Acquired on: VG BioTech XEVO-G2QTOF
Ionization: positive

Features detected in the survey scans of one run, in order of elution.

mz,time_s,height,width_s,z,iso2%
287.238,281,7.0e2,2,-,-
747.390,281,5.6e2,3,1,-
518.205,281,5.5e2,3,-,-
783.412,282,1.7e3,3,-,-
765.409,282,1.2e3,3,-,-
269.192,282,8.6e2,2,-,-
221.190,282,1.2e3,3,-,-
303.233,282,1.2e3,3,1,-
533.223,282,1.1e3,3,1,-
626.280,282,5.5e2,2,-,-
203.179,283,1.4e3,3,-,-
239.201,283,1.3e3,2,-,-
461.238,283,1.1e3,3,-,-
407.261,283,1.1e3,3,-,-
567.223,283,7.0e2,2,-,-
719.321,283,5.7e2,3,-,-
469.258,283,7.4e2,3,-,-
588.265,283,6.6e2,1,-,-
591.270,283,1.3e3,1,-,-
785.447,283,8.9e2,1,-,-
330.135,283,7.8e2,3,-,-
487.267,283,7.1e2,3,-,-
365.143,283,5.5e2,2,-,-
365.140,283,6.6e2,3,-,-
421.276,283,9.6e2,1,-,-
285.221,283,6.9e2,3,-,-
738.327,283,1.7e3,1,-,-
642.298,283,8.1e2,1,-,-
785.431,283,8.0e2,1,-,-
453.264,283,6.6e2,3,-,-
627.299,283,6.1e2,1,-,-
350.151,283,5.5e2,3,-,-
285.218,283,5.5e2,1,-,-
207.066,283,9.9e2,2,-,-
469.262,283,8.4e2,2,-,-
739.325,283,7.7e2,1,-,-
603.356,284,1.0e3,1,-,-
643.296,284,5.7e2,1,-,-
594.297,284,7.4e2,2,-,-
567.235,284,1.4e3,4,1,-
147.116,284,6.5e2,4,-,-
588.261,284,6.5e2,2,-,-
650.279,284,5.7e2,1,-,-
1065.486,284,8.5e2,1,-,-
503.267,284,1.2e3,3,1,-
149.132,284,1.0e3,4,-,-
622.271,284,8.2e2,2,-,-
461.242,284,5.6e2,1,-,-
755.346,284,1.1e3,1,1,-
503.278,284,9.6e2,2,-,-
479.186,284,6.1e2,3,-,-
423.199,284,5.5e2,1,-,-
913.399,284,1.4e3,2,-,-
755.315,284,1.1e3,1,-,-
337.166,284,7.8e2,1,-,-
951.343,284,5.5e2,2,-,-
231.051,285,8.6e2,2,-,-
404.182,285,5.8e2,3,-,-
1064.485,285,1.2e3,2,-,-
503.261,285,1.1e3,3,-,-
913.408,285,1.8e3,2,1,-
643.265,285,6.0e2,1,-,-
622.261,285,5.7e2,1,-,-
461.234,285,5.5e2,2,-,-
1066.482,285,1.2e3,1,-,-
173.132,285,1.0e3,4,-,-
1066.528,285,8.5e2,1,-,-
551.225,285,6.2e2,1,-,-
1066.504,285,1.9e3,3,-,-
193.153,285,7.5e2,1,-,-
134.104,285,9.9e2,3,-,-
1153.575,286,7.5e2,1,1,-
329.246,286,1.6e3,2,-,-
443.314,286,1.5e3,3,1,-
1067.507,286,1.2e3,3,-,-
594.305,286,1.1e3,2,-,-
809.431,286,7.9e2,2,-,-
311.237,286,1.0e3,3,1,-
971.496,286,8.9e2,2,-,-
828.447,286,6.1e2,2,-,-
211.166,286,6.1e2,1,-,-
426.309,286,9.0e2,2,-,-
605.372,286,8.9e2,2,1,-
783.379,286,7.6e2,2,-,-
487.268,286,6.7e2,1,-,-
337.163,286,7.4e2,1,-,-
971.463,286,5.7e2,2,-,-
109.028,286,5.6e2,2,-,-
438.196,286,5.5e2,1,-,-
1080.484,286,1.4e3,2,-,-
809.438,286,8.9e2,1,1,-
367.125,286,7.6e2,2,-,-
241.204,286,6.7e2,3,-,-
1065.504,286,5.7e2,2,-,-
754.323,286,9.5e2,1,-,-
785.439,286,8.1e2,1,-,-
303.231,286,7.8e2,2,-,-
642.296,286,7.4e2,1,-,-
501.233,286,1.4e3,3,-,-
882.318,286,1.1e3,2,-,-
827.445,286,1.1e3,3,-,-
1067.492,286,6.6e2,1,-,-
787.304,286,5.7e2,2,-,-
210.153,287,9.6e2,1,-,-
1133.529,287,5.5e2,1,-,-
213.184,287,6.5e2,1,-,-
408.297,287,7.5e2,3,-,-
471.272,287,1.5e3,3,-,-
329.247,287,1.6e3,2,-,-
426.316,287,5.5e2,1,-,-
594.302,287,1.3e3,2,-,-
613.308,287,7.3e2,1,-,-
827.432,287,6.5e2,1,-,-
1194.549,287,5.6e2,1,1,96
460.313,287,1.1e3,3,-,-
1225.610,287,1.1e3,2,-,-
1226.629,287,9.1e2,1,-,-
647.376,287,5.8e2,3,-,-
641.285,287,9.9e2,2,-,-
591.274,287,9.0e2,3,-,-
572.279,287,5.8e2,1,1,-
483.309,287,5.8e2,2,-,-
453.265,287,1.2e3,2,1,-
487.271,287,1.1e3,3,-,-
461.242,287,7.4e2,3,-,-
574.287,287,6.1e2,1,-,-
406.202,288,7.4e2,3,-,-
215.127,288,1.7e3,3,-,-
422.197,288,1.2e3,1,-,-
197.117,288,1.0e3,3,-,-
207.064,288,6.3e2,3,-,-
469.257,288,6.8e2,3,-,-
1226.610,288,6.3e2,2,-,-
1225.643,288,6.3e2,1,-,-
123.117,288,5.9e2,3,-,-
591.284,288,1.4e3,1,-,-
255.209,288,5.9e2,1,-,-
1152.554,288,8.8e2,1,-,-
424.298,288,8.8e2,2,-,-
594.293,288,7.6e2,1,-,-
621.360,288,6.2e2,3,-,-
882.324,288,5.7e2,1,-,-
572.269,288,1.2e3,2,-,-
989.483,288,9.2e2,1,-,-
489.279,288,5.9e2,1,-,-
179.106,288,5.5e2,4,-,-
1001.466,289,9.4e2,1,-,-
501.226,289,9.2e2,1,-,-
219.174,289,6.8e2,3,-,-
645.361,289,8.1e2,3,-,-
317.176,289,7.2e2,1,-,-
1153.452,289,6.3e2,1,-,-
422.198,289,9.2e2,1,-,-
1000.456,289,1.3e3,2,-,-
570.251,289,9.2e2,1,-,-
1066.491,289,8.7e2,1,-,-
1248.543,289,7.3e2,2,-,-
443.309,289,5.9e2,2,-,-
205.071,289,1.6e3,3,-,-
825.429,289,1.2e3,3,-,-
125.096,289,9.7e2,2,-,-
367.120,289,9.3e2,2,-,-
1127.530,289,1.2e3,1,1,-
317.172,289,8.0e2,2,-,-
1000.436,289,7.8e2,1,-,-
970.468,289,7.3e2,2,-,-
622.268,289,6.7e2,2,-,-
1247.550,289,1.5e3,1,1,43
1127.517,289,1.0e3,1,1,-
123.080,289,8.2e2,3,-,-
425.301,289,8.1e2,1,-,-
1126.525,290,1.5e3,1,2,-
969.477,290,1.4e3,2,-,-
122.027,290,1.4e3,3,-,-
187.060,290,1.2e3,3,-,-
808.420,290,5.5e2,2,-,-
1348.580,290,1.8e3,1,1,32
969.464,290,1.1e3,3,-,-
281.154,290,9.5e2,3,-,-
406.277,290,6.5e2,1,-,-
589.270,290,9.8e2,2,-,-
502.269,290,7.9e2,1,-,-
546.245,290,5.6e2,2,1,-
1152.447,290,1.4e3,1,-,-
1349.577,290,9.7e2,1,1,-
207.137,290,6.5e2,1,-,-
753.335,290,6.1e2,1,-,-
449.232,290,5.9e2,1,-,-
807.430,290,7.3e2,1,-,-
285.630,290,6.6e2,1,-,-
545.240,290,1.2e3,2,-,-
453.261,290,1.2e3,4,-,-
328.236,290,8.2e2,3,-,-
1348.557,290,7.9e2,1,-,-
460.308,290,7.8e2,1,-,-
1247.565,290,1.2e3,2,-,-
807.416,290,1.1e3,1,-,-
201.164,290,5.8e2,7,-,-
435.254,290,5.7e2,2,-,-
367.126,290,1.1e3,2,-,-
